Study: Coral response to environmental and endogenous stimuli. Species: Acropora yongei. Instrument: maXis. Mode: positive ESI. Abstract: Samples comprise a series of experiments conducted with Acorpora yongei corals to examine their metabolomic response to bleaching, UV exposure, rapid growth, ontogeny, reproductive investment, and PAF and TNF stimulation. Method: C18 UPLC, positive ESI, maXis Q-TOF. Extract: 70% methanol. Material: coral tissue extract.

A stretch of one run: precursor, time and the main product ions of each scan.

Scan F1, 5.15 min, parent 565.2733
strong (>30%): 439.159 441.172
medium (5-30%): 108.902 179.010 233.079 311.190 361.115 411.159 440.161 442.177 445.169 448.105 455.898 547.254

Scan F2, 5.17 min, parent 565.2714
strong (>30%): 439.153 441.175
medium (5-30%): 123.043 156.054 171.116 203.050 247.164 385.829 401.943 413.171 428.181 445.169 481.191 565.274

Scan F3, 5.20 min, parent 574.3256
strong (>30%): 184.072
medium (5-30%): 123.078 209.071 235.073 265.129 300.090 307.158 374.941 391.199 403.117 448.125 458.975 514.232 541.310

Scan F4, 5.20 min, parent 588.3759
strong (>30%): 184.072
medium (5-30%): 179.133 197.085 256.098 282.127 297.061 356.890 359.112 407.307 421.220 468.024 471.254 504.289 523.320

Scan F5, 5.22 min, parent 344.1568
strong (>30%): 156.035 158.994 228.058 263.121
medium (5-30%): 119.016 129.071 135.118 147.030 147.118 182.038 184.034 237.063 249.127 293.057

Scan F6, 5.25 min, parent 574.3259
strong (>30%): 184.074
medium (5-30%): 130.104 146.983 165.089 201.056 239.091 329.160 365.047 372.227 414.371 434.888 436.075 448.214 449.210

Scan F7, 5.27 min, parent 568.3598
strong (>30%): 442.242
medium (5-30%): 104.107 132.101 133.106 153.060 153.094 299.116 331.098 359.129 375.224 393.889 415.198 443.247 550.322

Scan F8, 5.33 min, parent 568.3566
strong (>30%): 104.105 442.242 443.242
medium (5-30%): 105.032 132.101 217.121 321.164 361.208 435.189 444.250 451.878 480.270 484.225 520.311

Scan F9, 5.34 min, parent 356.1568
strong (>30%): 147.031 156.036 194.098 203.024 219.053 261.020 275.123 293.057 356.153
medium (5-30%): 119.085 189.010 219.014 277.119 311.064

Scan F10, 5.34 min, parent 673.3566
strong (>30%): 105.070 133.100 135.117 145.049 163.061 173.131 175.147 183.121 215.179 229.191 239.181 257.190 258.195 275.203

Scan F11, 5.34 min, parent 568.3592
strong (>30%): 442.244
medium (5-30%): 100.073 104.107 111.079 132.101 139.075 141.091 176.093 265.032 275.115 296.068 374.855 408.011 443.243

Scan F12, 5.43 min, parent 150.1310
strong (>30%): 134.097 135.104
medium (5-30%): 106.064 120.079 121.083 136.107
weak (<5%): 93.068 108.085 117.068 133.080 134.966 135.079

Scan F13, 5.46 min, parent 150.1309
strong (>30%): 134.095 135.104
medium (5-30%): 91.054 94.075 103.053 107.071 118.064 120.081 133.072 136.105
weak (<5%): 122.086 128.947 132.066 132.084

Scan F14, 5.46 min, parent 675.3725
strong (>30%): 109.101 121.100 135.115 149.131 159.113 171.115 173.131 175.110 175.149 229.197 241.194 259.205 333.231 351.250

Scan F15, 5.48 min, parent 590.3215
strong (>30%): 184.073 405.300 406.300 468.257
medium (5-30%): 104.109 173.024 175.146 289.216 331.267 332.261 349.274 357.278 418.289 503.261

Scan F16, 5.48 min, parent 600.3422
strong (>30%): 184.074 474.219
medium (5-30%): 104.107 119.084 124.999 133.107 135.084 146.025 185.073 239.092 281.182 331.040 383.254 387.211

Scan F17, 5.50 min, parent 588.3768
strong (>30%): 184.073
medium (5-30%): 186.083 387.290 405.300
weak (<5%): 347.253

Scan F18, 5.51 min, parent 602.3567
strong (>30%): 184.074
medium (5-30%): 104.104 169.079 185.079 186.068 213.065 222.092 240.092 294.177 360.392 393.185 425.102 441.812 459.232

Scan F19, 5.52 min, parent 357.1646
strong (>30%): 156.035 158.993 161.133 195.105 228.056 237.066 276.131 293.054 311.067 312.068
medium (5-30%): 147.031 154.061 219.016 261.023

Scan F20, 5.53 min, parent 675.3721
strong (>30%): 127.035 133.102 147.115 161.134 163.059 173.135 175.146 185.131 241.195 259.205 351.252
medium (5-30%): 105.069 231.177 277.217

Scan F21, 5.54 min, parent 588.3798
strong (>30%): 184.073 331.260 405.301 406.298 485.261 503.278
medium (5-30%): 106.048 172.862 173.022 255.112 321.122 387.287 418.300 504.279

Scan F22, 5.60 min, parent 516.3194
strong (>30%): 104.106 184.073
medium (5-30%): 124.998 179.114 184.140 216.094 231.914 247.168 289.106 295.113 381.149 433.229 471.272 476.332

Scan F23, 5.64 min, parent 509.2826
strong (>30%): 98.037 104.107 121.060 169.050 207.008 229.164 235.143 263.162 300.301 301.185 305.201 360.392 375.239 406.003

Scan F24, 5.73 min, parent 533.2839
strong (>30%): 128.985 151.138 165.086 171.027 173.011 191.003 209.054 223.103 257.150 259.088 261.062 276.106 422.910 514.522

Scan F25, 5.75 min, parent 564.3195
strong (>30%): 146.982 359.258 505.230 506.237
medium (5-30%): 117.068 123.120 157.100 159.115 286.095 308.135 360.256 381.237 382.241 505.309

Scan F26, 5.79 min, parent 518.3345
strong (>30%): 184.072
medium (5-30%): 124.998 193.086 214.083 234.049 237.018 243.226 251.101 267.067 293.219 311.260 344.883 405.246 419.276

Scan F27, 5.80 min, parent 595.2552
strong (>30%): 158.995 293.055
medium (5-30%): 205.083 219.016 221.114 266.115 275.053 291.046 311.068 314.198 315.161 316.172 384.170 535.278

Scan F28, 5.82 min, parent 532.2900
strong (>30%): 104.108 107.088 121.099 135.088 163.149 211.097 217.151 226.964 241.194 273.098 276.131 304.159 375.081 532.284

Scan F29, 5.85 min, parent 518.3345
strong (>30%): 104.104 184.072
medium (5-30%): 105.109 125.001 126.095 162.942 258.113 258.982 336.275 338.860 340.992 363.204 363.944 413.298

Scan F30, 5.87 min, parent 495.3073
strong (>30%): 184.072
medium (5-30%): 104.106 119.084 125.011 183.074 199.152 251.078 251.125 258.108 277.145 311.254 437.280 493.161 493.306
